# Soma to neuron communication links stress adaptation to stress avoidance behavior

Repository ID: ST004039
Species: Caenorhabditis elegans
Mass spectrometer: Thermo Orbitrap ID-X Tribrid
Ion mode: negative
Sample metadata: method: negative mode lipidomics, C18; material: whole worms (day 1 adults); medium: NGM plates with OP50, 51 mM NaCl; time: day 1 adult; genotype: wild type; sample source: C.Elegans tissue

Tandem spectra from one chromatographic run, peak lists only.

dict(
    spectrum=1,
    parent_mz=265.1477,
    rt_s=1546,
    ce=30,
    peak_mz=[51.0606,121.0294,187.0847,248.1530,265.1494],
    height=[10,100,11,10,46]
)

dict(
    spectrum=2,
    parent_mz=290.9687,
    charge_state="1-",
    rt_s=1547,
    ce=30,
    peak_mz=[59.0137,61.9883,127.0013,141.0170,160.1235],
    height=[15,100,16,14,7]
)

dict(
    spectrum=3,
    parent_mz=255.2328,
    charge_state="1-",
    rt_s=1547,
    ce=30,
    peak_mz=[255.1618,255.2329,255.3040],
    height=[1,100,1]
)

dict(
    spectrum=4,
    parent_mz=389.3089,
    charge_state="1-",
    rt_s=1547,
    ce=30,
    peak_mz=[59.0138,61.9884,100.9338,143.9915],
    height=[100,4,1,7]
)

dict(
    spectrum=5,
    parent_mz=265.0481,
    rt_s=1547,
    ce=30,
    peak_mz=[121.0295,129.8276,163.9186,175.0725],
    height=[100,10,13,10]
)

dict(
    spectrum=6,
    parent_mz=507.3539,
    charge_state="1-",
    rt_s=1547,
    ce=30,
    peak_mz=[59.0138,116.9732,146.9654,178.9888,387.8325],
    height=[100,24,20,31,19]
)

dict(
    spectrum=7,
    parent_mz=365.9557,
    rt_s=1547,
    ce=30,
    peak_mz=[59.0138,61.9883,119.9470,243.9008,283.2640,284.2696],
    height=[11,7,25,5,100,23]
)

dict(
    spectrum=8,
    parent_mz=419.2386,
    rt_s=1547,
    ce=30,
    peak_mz=[59.0136,79.2678,122.7911,141.0172,207.3080,255.2329],
    height=[77,52,48,94,62,100]
)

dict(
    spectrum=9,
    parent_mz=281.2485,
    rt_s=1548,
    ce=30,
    peak_mz=[116.9724,281.2486],
    height=[8,100]
)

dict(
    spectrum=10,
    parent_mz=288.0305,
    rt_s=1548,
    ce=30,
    peak_mz=[59.0138,61.9883,185.9621,203.9729,227.9729,228.0045,228.9809],
    height=[100,2,6,11,15,1,5]
)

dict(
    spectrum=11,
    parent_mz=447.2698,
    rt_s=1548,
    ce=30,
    peak_mz=[59.0139,61.9882,118.9695,119.9472,141.0179,161.0182,185.2152,283.2033,283.2650,307.0776,365.2674],
    height=[28,32,28,58,48,24,25,24,100,22,97]
)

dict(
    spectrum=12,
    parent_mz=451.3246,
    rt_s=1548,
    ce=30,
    peak_mz=[61.9883,66.9787,121.0295,146.9666,206.0084,304.1792],
    height=[18,10,100,12,11,9]
)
